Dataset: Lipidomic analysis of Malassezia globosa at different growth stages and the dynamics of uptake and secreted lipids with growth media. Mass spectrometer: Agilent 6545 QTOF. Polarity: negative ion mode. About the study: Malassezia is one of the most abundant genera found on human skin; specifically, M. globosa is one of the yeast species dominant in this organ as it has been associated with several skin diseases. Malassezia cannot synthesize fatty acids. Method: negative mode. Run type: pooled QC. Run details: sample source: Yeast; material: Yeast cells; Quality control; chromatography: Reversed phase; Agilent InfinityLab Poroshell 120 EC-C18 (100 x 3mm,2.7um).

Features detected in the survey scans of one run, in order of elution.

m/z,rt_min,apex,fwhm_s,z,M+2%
172.830,11.43,1.5e3,10,-,-
207.011,11.43,1.2e3,5,-,-
246.027,11.46,1.8e3,18,-,-
149.004,11.50,1.8e3,7,-,-
232.013,11.52,2.1e3,17,-,-
489.316,11.54,1.4e3,34,-,-
247.061,11.55,1.2e3,8,-,-
473.313,11.56,1.1e3,2,-,-
113.003,11.57,1.7e3,5,-,-
191.016,11.58,1.7e3,12,-,-
161.004,11.58,1.3e3,3,-,-
159.022,11.58,1.2e3,7,-,-
154.984,11.58,1.1e3,3,-,-
206.015,11.59,1.4e3,6,-,-
673.542,11.60,2.3e3,4,1,-
245.030,11.60,1.2e3,2,-,-
247.026,11.61,1.4e3,14,-,-
220.028,11.64,1.3e3,9,-,-
116.025,11.64,1.2e3,1,-,-
174.828,11.65,1.1e3,17,-,-
529.324,11.66,1.2e3,12,-,-
155.017,11.67,1.2e3,3,-,-
915.602,11.68,1.4e3,4,-,-
546.353,11.69,1.7e3,4,-,-
573.361,11.69,1.3e3,6,-,-
589.357,11.69,1.2e3,5,-,-
572.365,11.69,1.0e3,5,-,-
143.901,11.70,1.9e3,4,-,-
544.352,11.70,1.8e3,5,-,-
545.349,11.71,3.2e3,6,-,-
175.874,11.74,1.1e3,3,-,-
473.312,11.81,1.2e3,5,-,-
172.830,11.81,1.3e3,14,-,-
125.900,11.84,1.4e3,2,-,-
443.351,11.84,1.1e3,3,-,-
746.612,11.86,1.4e3,15,-,-
128.999,11.86,1.5e3,15,-,-
102.006,11.86,1.0e3,4,-,-
417.323,11.87,1.6e3,19,-,-
905.213,11.87,1.0e3,6,-,-
709.648,11.88,2.5e3,4,1,-
959.222,11.88,2.5e3,5,1,-
174.024,11.88,2.0e3,4,-,-
862.223,11.88,1.5e3,5,1,45
962.221,11.88,1.4e3,3,-,-
975.216,11.88,1.1e3,5,1,75
930.212,11.89,2.6e3,6,-,-
958.225,11.89,1.7e3,4,-,-
861.222,11.90,1.7e3,5,-,-
961.221,11.90,1.7e3,6,-,-
884.222,11.93,1.1e3,5,-,-
104.997,11.95,2.2e3,3,-,-
885.221,11.95,1.8e3,7,1,57
696.559,11.97,2.8e3,5,1,22
177.002,11.97,1.1e3,6,-,-
163.003,11.98,1.0e3,4,-,-
983.993,11.98,1.1e3,5,-,-
234.026,11.99,1.4e3,6,-,-
123.902,12.01,1.7e3,6,-,-
128.002,12.01,1.5e3,1,-,-
579.501,12.02,2.1e3,5,1,-
115.921,12.03,2.4e3,7,-,-
161.005,12.03,1.2e3,4,-,-
278.033,12.03,1.0e3,2,-,-
246.026,12.05,1.6e3,6,-,-
532.320,12.05,1.0e3,7,1,-
489.315,12.06,2.1e3,32,-,-
311.170,12.06,1.7e3,10,1,-
177.016,12.07,1.3e3,5,-,-
107.025,12.08,1.3e3,3,-,-
156.014,12.09,1.5e3,10,-,-
219.028,12.09,1.8e3,4,-,-
461.311,12.10,2.0e3,6,1,-
955.971,12.10,2.1e3,21,-,-
165.041,12.11,2.7e3,4,-,-
1048.238,12.11,1.6e3,4,1,64
1023.226,12.11,1.0e3,5,-,-
223.029,12.12,1.6e3,4,-,-
1063.234,12.12,1.3e3,4,1,87
977.235,12.13,1.7e3,4,1,70
247.060,12.13,1.1e3,1,-,-
952.235,12.13,1.1e3,4,-,-
1046.240,12.13,1.1e3,4,-,-
1062.233,12.13,1.0e3,3,-,-
116.025,12.13,1.0e3,2,-,-
1047.239,12.13,1.9e3,4,-,-
1018.228,12.13,1.7e3,5,-,-
235.023,12.17,1.2e3,5,-,-
217.035,12.17,1.1e3,13,-,-
174.024,12.19,1.3e3,4,-,-
201.056,12.19,1.3e3,2,-,-
159.022,12.20,1.1e3,10,-,-
513.329,12.22,1.5e3,5,-,-
104.001,12.22,1.2e3,6,-,-
517.322,12.24,1.4e3,15,-,-
182.988,12.25,1.7e3,4,-,-
221.025,12.25,1.0e3,9,-,-
460.315,12.25,1.2e3,5,-,-
231.013,12.28,1.2e3,6,-,-
529.322,12.28,1.1e3,3,-,-
134.894,12.29,1.1e3,3,-,-
460.313,12.30,1.2e3,4,-,-
559.330,12.30,1.7e3,36,-,-
119.025,12.30,1.3e3,2,-,-
473.312,12.33,1.1e3,15,-,-
579.501,12.34,2.4e3,4,1,-
132.923,12.35,1.7e3,3,-,-
841.195,12.38,1.6e3,6,-,-
842.195,12.38,1.4e3,4,1,33
189.022,12.38,1.0e3,8,-,-
146.012,12.39,1.9e3,4,-,-
159.023,12.40,1.2e3,9,-,-
219.029,12.45,1.4e3,4,-,-
104.001,12.46,1.1e3,2,-,-
175.021,12.47,1.6e3,6,-,-
102.005,12.48,1.0e3,3,-,-
187.004,12.49,2.8e3,26,-,-
172.831,12.52,1.4e3,5,-,-
235.023,12.53,1.5e3,2,-,-
206.014,12.53,1.4e3,3,-,-
149.005,12.53,1.6e3,3,-,-
129.002,12.56,1.2e3,2,-,-
132.923,12.57,1.4e3,4,-,-
207.011,12.60,1.8e3,3,-,-
246.027,12.60,1.8e3,11,-,-
132.923,12.63,1.5e3,2,-,-
186.957,12.70,1.1e3,5,-,-
177.002,12.71,1.8e3,3,-,-
217.035,12.73,1.0e3,2,-,-
182.988,12.74,1.2e3,5,-,-
697.504,12.75,1.6e3,5,-,-
128.998,12.75,1.4e3,3,-,-
673.525,12.75,1.4e3,5,1,-
701.538,12.75,2.8e3,5,1,-
284.269,12.75,1.5e3,7,-,-
231.012,12.76,1.3e3,15,-,-
335.012,12.78,1.0e3,4,-,-
230.015,12.81,1.4e3,2,-,-
107.025,12.85,1.1e3,3,-,-
186.956,12.89,1.1e3,3,-,-
429.305,12.89,1.0e3,5,-,-
699.539,12.91,1.1e3,3,-,-
723.520,12.93,1.1e3,5,-,-
112.007,12.93,1.3e3,7,-,-
161.004,12.94,1.2e3,9,-,-
129.001,12.94,1.2e3,6,-,-
113.003,12.96,1.6e3,10,-,-
149.004,12.96,1.4e3,3,-,-
221.024,12.99,1.2e3,28,-,-
148.009,13.00,1.1e3,2,-,-
234.026,13.02,1.3e3,5,-,-
218.031,13.04,1.3e3,3,-,-
206.015,13.04,1.2e3,6,-,-
107.025,13.05,1.4e3,3,-,-
105.017,13.05,1.6e3,2,-,-
629.517,13.06,2.6e3,4,1,-
190.019,13.08,1.5e3,4,-,-
177.016,13.08,1.3e3,5,-,-
255.234,13.09,1.1e3,5,-,-
247.026,13.10,1.6e3,4,-,-
159.024,13.10,1.2e3,3,-,-
311.170,13.11,2.1e3,6,-,-
220.027,13.11,1.4e3,3,-,-
116.025,13.11,1.3e3,3,-,-
128.999,13.11,1.2e3,7,-,-
206.015,13.13,1.1e3,2,-,-
193.012,13.13,1.0e3,3,-,-
201.023,13.15,2.1e3,10,-,-
202.998,13.16,1.2e3,2,-,-
1026.164,13.17,1.3e3,4,-,-
1025.162,13.18,1.1e3,4,-,-
245.028,13.18,1.1e3,8,-,-
247.062,13.19,1.4e3,4,-,-
803.106,13.20,1.4e3,4,1,78
231.013,13.20,1.2e3,4,-,-
1032.243,13.23,1.2e3,4,-,-
1036.237,13.23,1.2e3,4,-,-
979.232,13.24,1.1e3,5,1,71
1004.230,13.24,2.7e3,5,-,-
935.240,13.24,1.5e3,6,-,-
1009.222,13.24,1.3e3,3,1,-
1051.235,13.24,1.2e3,3,1,50
1034.241,13.25,2.3e3,3,1,-
1033.240,13.25,2.0e3,4,-,-
1049.237,13.26,1.2e3,4,1,-
936.241,13.26,1.1e3,4,1,58
160.009,13.26,1.0e3,3,-,-
189.023,13.27,1.2e3,8,-,-
116.928,13.27,1.3e3,4,-,-
161.005,13.29,1.3e3,3,-,-
473.402,13.30,1.9e3,6,1,-
265.148,13.30,1.0e3,7,-,-
206.015,13.31,1.1e3,10,-,-
959.241,13.33,1.5e3,6,1,76
1137.256,13.35,1.3e3,4,-,-
1053.247,13.35,1.1e3,5,1,-
223.029,13.36,2.5e3,4,-,-
239.060,13.37,2.6e3,4,-,-
803.108,13.37,1.9e3,7,-,-
1125.250,13.37,1.0e3,4,1,-
1120.258,13.37,1.0e3,5,-,-
1092.246,13.38,1.7e3,5,-,-
805.107,13.38,1.6e3,6,1,-
1051.251,13.38,1.3e3,5,1,-
1138.251,13.38,1.1e3,5,1,-
1121.256,13.39,1.5e3,5,1,82
804.108,13.40,1.9e3,6,-,-
104.020,13.40,1.1e3,2,-,-
146.012,13.44,1.8e3,11,-,-
149.005,13.45,1.4e3,3,-,-
159.022,13.45,1.2e3,4,-,-
284.268,13.45,1.2e3,6,-,-
206.014,13.46,1.4e3,15,-,-
275.018,13.50,1.0e3,5,-,-
218.929,13.51,1.7e3,6,-,-
104.001,13.51,1.3e3,1,-,-
176.020,13.53,1.1e3,8,-,-
234.026,13.54,1.3e3,14,-,-
139.007,13.55,1.6e3,2,-,-
161.004,13.56,1.4e3,5,-,-
247.025,13.56,1.3e3,23,-,-
231.010,13.56,1.1e3,5,-,-
245.030,13.57,1.2e3,2,-,-
471.384,13.57,1.0e3,2,-,-
173.010,13.58,1.0e3,4,-,-
220.028,13.59,1.5e3,2,-,-
230.014,13.59,1.4e3,3,-,-
129.002,13.59,1.1e3,5,-,-
156.014,13.59,1.2e3,6,-,-
233.009,13.60,2.9e3,14,-,-
232.013,13.60,1.9e3,24,-,-
219.050,13.60,1.2e3,6,-,-
249.021,13.61,2.5e3,6,-,-
128.002,13.65,1.5e3,2,-,-
123.902,13.71,1.8e3,3,-,-
265.148,13.72,1.0e3,2,-,-
743.142,13.73,3.0e3,4,1,52
247.061,13.77,1.2e3,3,-,-
915.214,13.78,1.7e3,5,1,67
191.016,13.80,1.8e3,9,-,-
582.513,13.81,1.8e3,5,1,-
247.025,13.84,1.5e3,26,-,-
177.001,13.84,1.3e3,4,-,-
251.018,13.85,1.0e3,2,-,-
532.321,13.86,1.1e3,9,-,-
246.027,13.87,1.2e3,6,-,-
1095.857,13.87,1.2e3,3,1,-
112.006,13.88,1.3e3,2,-,-
160.008,13.89,1.2e3,3,-,-
1007.900,13.90,1.2e3,5,1,57
245.028,13.90,1.1e3,10,-,-
335.013,13.90,1.1e3,11,-,-
172.830,13.90,1.3e3,2,-,-
146.012,13.92,1.8e3,5,-,-
174.024,13.93,1.7e3,5,-,-
255.233,13.93,1.1e3,4,-,-
134.865,13.96,1.7e3,12,-,-
134.894,14.02,1.3e3,5,-,-
148.008,14.05,1.6e3,4,-,-
147.009,14.07,2.2e3,6,-,-
221.024,14.07,1.0e3,12,-,-
128.999,14.07,1.5e3,10,-,-
743.142,14.13,1.3e3,4,1,-
129.004,14.14,1.1e3,5,-,-
559.476,14.15,1.4e3,6,-,-
156.014,14.16,1.4e3,12,-,-
218.928,14.17,1.6e3,13,-,-
608.463,14.22,1.6e3,7,-,-
220.027,14.22,1.5e3,2,-,-
1025.164,14.24,1.4e3,5,1,70
472.314,14.27,1.0e3,9,-,-
337.207,14.28,1.2e3,5,-,-
116.928,14.29,1.1e3,5,-,-
265.149,14.30,1.0e3,4,-,-
161.004,14.34,1.6e3,5,-,-
105.017,14.37,2.0e3,2,-,-
129.021,14.38,2.1e3,2,-,-
246.065,14.38,1.1e3,10,-,-
128.999,14.41,1.3e3,4,-,-
125.900,14.41,1.2e3,13,-,-
116.026,14.41,1.2e3,5,-,-
132.923,14.42,1.9e3,10,-,-
415.324,14.43,1.1e3,10,-,-
129.002,14.44,1.1e3,6,-,-
559.330,14.46,1.4e3,6,-,-
532.320,14.47,1.5e3,2,-,-
109.041,14.47,1.1e3,13,-,-
146.012,14.48,1.5e3,6,-,-
175.873,14.49,1.5e3,1,-,-
284.269,14.49,1.1e3,11,-,-
558.333,14.51,1.3e3,11,-,-
176.005,14.52,1.0e3,4,-,-
1054.250,14.52,1.2e3,5,-,-
875.147,14.53,1.2e3,5,1,55
1123.260,14.53,1.1e3,5,-,-
1107.260,14.54,2.3e3,4,1,88
1106.262,14.54,1.2e3,5,-,-
223.029,14.54,3.2e3,4,-,-
1125.265,14.54,2.0e3,4,1,-
1166.266,14.54,2.0e3,4,-,-
1083.248,14.54,1.9e3,5,1,-
1009.260,14.54,1.6e3,5,1,104
1078.249,14.55,2.4e3,5,-,-
1213.273,14.55,1.5e3,4,1,46
1124.264,14.55,1.3e3,4,-,-
1100.273,14.55,1.2e3,4,1,-
149.007,14.55,1.0e3,6,-,-
313.079,14.56,2.9e3,4,-,-
1195.276,14.56,2.0e3,4,1,103
417.323,14.56,1.8e3,3,1,-
1053.250,14.56,1.1e3,6,-,-
1198.273,14.56,1.2e3,5,-,-
1141.262,14.56,1.2e3,5,1,76
314.080,14.57,1.3e3,4,-,-
1210.272,14.57,1.0e3,4,1,-
166.041,14.57,1.1e3,2,-,-
132.867,14.59,1.5e3,2,-,-
168.836,14.59,1.1e3,8,-,-
161.012,14.63,1.1e3,2,-,-
104.021,14.65,1.2e3,5,-,-
1033.260,14.65,1.2e3,5,-,-
1035.258,14.67,1.2e3,5,1,43
170.833,14.68,1.5e3,4,-,-
128.999,14.70,1.2e3,19,-,-
206.015,14.72,1.2e3,3,-,-
182.989,14.73,1.3e3,3,-,-
109.041,14.73,1.0e3,9,-,-
160.008,14.77,1.1e3,2,-,-
175.873,14.78,1.2e3,12,-,-
219.028,14.79,1.3e3,2,-,-
193.011,14.81,1.2e3,2,-,-
219.011,14.82,1.1e3,2,-,-
239.060,14.82,1.0e3,2,-,-
161.005,14.83,1.3e3,5,-,-
231.012,14.83,1.1e3,4,-,-
129.002,14.85,1.4e3,1,-,-
231.015,14.85,1.1e3,2,-,-
132.013,14.86,2.0e3,4,-,-
415.322,14.86,1.1e3,11,-,-
172.831,14.87,1.5e3,4,-,-
875.147,14.88,1.2e3,4,1,-
217.035,14.88,1.0e3,5,-,-
104.001,14.89,1.3e3,5,-,-
218.928,14.93,1.9e3,2,-,-
156.014,14.93,1.4e3,2,-,-
160.008,14.97,1.3e3,3,-,-
231.013,15.02,1.2e3,7,-,-
116.928,15.02,1.2e3,6,-,-
192.015,15.04,1.1e3,3,-,-
172.830,15.04,1.5e3,4,-,-
207.011,15.07,1.4e3,12,-,-
247.025,15.09,1.3e3,24,-,-
118.996,15.09,1.2e3,12,-,-
177.001,15.10,1.2e3,4,-,-
699.471,15.10,1.1e3,4,1,-
416.326,15.10,1.0e3,4,-,-
989.233,15.11,1.9e3,5,-,-
451.294,15.11,1.6e3,9,-,-
501.323,15.11,1.2e3,8,-,-
991.232,15.12,1.4e3,5,1,45
191.016,15.13,1.8e3,6,-,-
116.025,15.13,1.0e3,10,-,-
186.007,15.13,2.4e3,6,-,-
246.027,15.13,1.5e3,9,-,-
231.012,15.13,1.3e3,2,-,-
232.013,15.14,2.3e3,9,-,-
990.232,15.14,1.4e3,5,-,-
746.615,15.14,1.2e3,7,-,-
160.011,15.14,1.1e3,3,-,-
239.060,15.14,1.0e3,4,-,-
417.323,15.14,2.0e3,12,-,-
443.351,15.14,1.4e3,5,-,-
148.008,15.14,1.4e3,6,-,-
187.004,15.15,2.8e3,11,-,-
163.004,15.15,1.2e3,2,-,-
105.017,15.15,1.4e3,5,-,-
461.330,15.15,1.1e3,16,-,-
729.618,15.16,1.3e3,12,-,-
745.612,15.17,2.4e3,11,-,-
559.329,15.17,1.9e3,19,-,-
219.011,15.17,1.1e3,8,-,-
173.010,15.17,1.1e3,7,-,-
339.201,15.17,2.7e3,10,-,-
293.179,15.17,1.8e3,7,-,-
128.001,15.18,1.6e3,3,-,-
471.382,15.18,1.2e3,9,-,-
218.032,15.18,1.4e3,4,-,-
561.491,15.18,1.2e3,9,-,-
1175.777,15.18,1.0e3,8,-,-
104.997,15.19,3.1e3,16,-,-
146.012,15.19,2.2e3,18,-,-
219.028,15.19,1.4e3,11,-,-
245.028,15.19,1.2e3,3,-,-
113.003,15.19,1.8e3,19,-,-
337.206,15.19,1.3e3,9,-,-
221.009,15.19,1.1e3,3,-,-
233.029,15.20,1.2e3,5,-,-
1025.164,15.20,1.1e3,9,-,-
234.026,15.20,1.1e3,11,-,-
1027.162,15.21,1.1e3,10,-,-
